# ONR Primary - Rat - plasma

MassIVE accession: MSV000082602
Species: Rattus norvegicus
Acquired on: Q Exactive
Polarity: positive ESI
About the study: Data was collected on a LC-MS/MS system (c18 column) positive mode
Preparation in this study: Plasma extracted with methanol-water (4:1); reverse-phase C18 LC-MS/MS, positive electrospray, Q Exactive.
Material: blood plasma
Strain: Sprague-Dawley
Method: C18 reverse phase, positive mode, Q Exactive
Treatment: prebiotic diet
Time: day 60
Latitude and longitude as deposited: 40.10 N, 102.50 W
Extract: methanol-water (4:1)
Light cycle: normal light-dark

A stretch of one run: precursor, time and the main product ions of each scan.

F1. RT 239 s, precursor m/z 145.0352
BEGIN PEAKS
(122.019, 100)
(121.966, 19)
(97.008, 10)
(84.960, 6)
(62.929, 4)
END PEAKS

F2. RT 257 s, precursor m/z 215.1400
BEGIN PEAKS
(215.143, 26)
(175.011, 9)
(151.937, 100)
(150.943, 7)
(141.001, 8)
(133.927, 26)
(92.053, 7)
(90.903, 8)
(84.960, 8)
(77.066, 8)
(74.096, 7)
(53.922, 6)
END PEAKS

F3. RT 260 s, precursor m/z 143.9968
BEGIN PEAKS
(122.019, 100)
(121.966, 41)
(120.981, 9)
(120.965, 8)
(120.024, 60)
(103.956, 3)
(102.970, 23)
(97.008, 20)
(88.023, 27)
(84.960, 85)
(79.018, 38)
(70.013, 3)
(62.929, 9)
(56.965, 5)
END PEAKS

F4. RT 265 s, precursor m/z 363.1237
BEGIN PEAKS
(363.124, 100)
(345.810, 3)
(313.240, 4)
(283.130, 20)
(261.148, 6)
(175.886, 3)
(122.029, 3)
(72.013, 3)
END PEAKS

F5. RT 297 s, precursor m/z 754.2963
BEGIN PEAKS
(571.190, 6)
(347.014, 9)
(346.010, 100)
(343.426, 5)
(302.019, 94)
(243.008, 6)
(132.946, 5)
(112.099, 45)
(72.938, 6)
(53.910, 4)
(50.969, 5)
(50.040, 4)
END PEAKS

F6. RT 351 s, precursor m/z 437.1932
BEGIN PEAKS
(437.192, 100)
(414.975, 13)
(383.424, 7)
(349.950, 14)
(331.938, 7)
(263.948, 33)
(259.918, 27)
(251.948, 14)
(65.935, 5)
(60.001, 6)
(56.080, 6)
END PEAKS

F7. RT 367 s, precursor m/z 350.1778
BEGIN PEAKS
(327.162, 61)
(325.147, 21)
(309.151, 100)
(307.230, 6)
(307.135, 34)
(305.121, 9)
(187.012, 5)
(155.154, 5)
(122.096, 5)
(73.935, 6)
END PEAKS

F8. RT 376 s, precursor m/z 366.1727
BEGIN PEAKS
(344.158, 11)
(343.156, 100)
(341.143, 4)
(341.011, 3)
(326.151, 5)
(325.146, 51)
(323.129, 12)
(279.189, 3)
(251.078, 4)
(198.825, 3)
(197.135, 3)
(72.938, 4)
END PEAKS

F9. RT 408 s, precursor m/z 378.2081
BEGIN PEAKS
(355.193, 100)
(353.178, 11)
(337.182, 76)
(335.166, 40)
(264.889, 7)
(141.992, 6)
(88.909, 5)
END PEAKS

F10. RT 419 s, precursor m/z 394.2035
BEGIN PEAKS
(372.191, 5)
(371.188, 100)
(354.181, 3)
(353.177, 53)
(351.161, 16)
(283.754, 3)
(281.118, 3)
(257.923, 3)
(222.060, 2)
(199.130, 2)
(120.879, 3)
(66.091, 2)
(52.900, 2)
END PEAKS

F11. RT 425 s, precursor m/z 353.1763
BEGIN PEAKS
(353.177, 100)
(351.161, 23)
(169.894, 12)
(105.890, 11)
(67.055, 10)
(63.933, 11)
(50.961, 8)
END PEAKS

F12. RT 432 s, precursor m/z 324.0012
BEGIN PEAKS
(324.001, 14)
(291.196, 9)
(282.998, 8)
(264.987, 100)
(239.009, 28)
(212.970, 13)
(198.954, 22)
(196.999, 8)
(196.939, 8)
(195.967, 8)
(193.123, 9)
(181.951, 12)
(158.959, 23)
(107.058, 11)
END PEAKS

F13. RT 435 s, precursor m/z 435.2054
BEGIN PEAKS
(412.192, 26)
(371.188, 100)
(353.177, 45)
(351.164, 21)
(261.952, 6)
(257.921, 7)
(178.891, 7)
(156.810, 5)
END PEAKS

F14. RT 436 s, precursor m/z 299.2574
BEGIN PEAKS
(276.897, 4)
(253.880, 13)
(235.869, 4)
(215.900, 5)
(197.891, 5)
(132.946, 4)
(130.950, 4)
(114.955, 4)
(112.099, 100)
(99.091, 4)
(97.076, 4)
(90.948, 3)
(70.942, 5)
(70.065, 21)
END PEAKS

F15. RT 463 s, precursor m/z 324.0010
BEGIN PEAKS
(324.001, 28)
(282.999, 5)
(264.988, 100)
(251.981, 7)
(239.008, 18)
(238.001, 13)
(212.969, 19)
(198.954, 26)
(196.998, 11)
(196.938, 7)
(181.951, 12)
(158.959, 10)
(129.932, 5)
(107.058, 11)
END PEAKS

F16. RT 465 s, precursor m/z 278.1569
BEGIN PEAKS
(278.157, 100)
(272.853, 5)
(211.580, 4)
(203.307, 3)
(131.501, 3)
(76.145, 3)
(70.385, 3)
END PEAKS

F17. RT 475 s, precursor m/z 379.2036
BEGIN PEAKS
(334.178, 5)
(333.172, 75)
(316.164, 7)
(315.161, 100)
(313.146, 24)
(311.131, 6)
(297.151, 7)
(295.135, 27)
(293.120, 21)
(75.999, 3)
(72.937, 3)
END PEAKS

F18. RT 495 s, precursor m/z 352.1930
BEGIN PEAKS
(348.190, 4)
(347.187, 46)
(330.181, 13)
(329.177, 100)
(328.164, 3)
(327.161, 28)
(325.147, 11)
(311.164, 21)
(310.155, 3)
(309.150, 44)
(307.135, 32)
(305.119, 4)
(90.947, 3)
(72.937, 12)
END PEAKS

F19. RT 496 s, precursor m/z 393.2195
BEGIN PEAKS
(365.199, 4)
(352.193, 3)
(348.191, 5)
(347.188, 47)
(330.180, 9)
(329.177, 100)
(327.161, 19)
(325.145, 5)
(311.166, 19)
(309.151, 29)
(307.135, 18)
(305.118, 3)
(90.948, 3)
(72.937, 5)
END PEAKS

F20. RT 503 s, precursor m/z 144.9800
BEGIN PEAKS
(144.982, 3)
(121.966, 100)
(103.955, 11)
(62.929, 20)
END PEAKS

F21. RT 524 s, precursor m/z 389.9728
BEGIN PEAKS
(389.975, 53)
(345.984, 58)
(321.983, 31)
(304.978, 11)
(301.993, 62)
(291.973, 98)
(279.003, 48)
(273.962, 45)
(253.024, 10)
(251.993, 10)
(204.941, 20)
(149.899, 10)
(146.019, 42)
(132.003, 100)
END PEAKS

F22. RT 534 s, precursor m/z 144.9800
BEGIN PEAKS
(144.982, 3)
(121.966, 100)
(103.955, 12)
(62.929, 21)
END PEAKS

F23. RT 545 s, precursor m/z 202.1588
BEGIN PEAKS
(202.159, 100)
(185.132, 16)
(129.979, 28)
(119.957, 4)
(111.968, 46)
(108.089, 4)
(52.920, 3)
END PEAKS

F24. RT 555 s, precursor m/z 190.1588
BEGIN PEAKS
(190.159, 100)
(149.023, 30)
(148.087, 6)
(124.990, 4)
END PEAKS

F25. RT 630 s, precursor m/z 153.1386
BEGIN PEAKS
(153.139, 100)
(139.042, 3)
(116.970, 4)
(98.007, 4)
(89.002, 14)
(50.897, 3)
END PEAKS

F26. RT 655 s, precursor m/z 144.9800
BEGIN PEAKS
(144.982, 4)
(121.966, 100)
(103.955, 11)
(62.929, 18)
END PEAKS

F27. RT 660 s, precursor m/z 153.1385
BEGIN PEAKS
(153.139, 100)
(129.933, 3)
(101.010, 5)
(100.014, 3)
(98.007, 4)
(90.000, 3)
(89.002, 10)
(88.004, 5)
(78.072, 2)
(67.066, 3)
END PEAKS

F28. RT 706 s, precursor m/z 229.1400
BEGIN PEAKS
(229.138, 21)
(212.128, 5)
(211.126, 100)
(207.019, 19)
(207.001, 23)
(206.020, 16)
(206.000, 4)
(205.003, 5)
(180.002, 4)
(179.007, 27)
(164.991, 12)
(153.138, 6)
(148.087, 4)
(90.977, 7)
END PEAKS
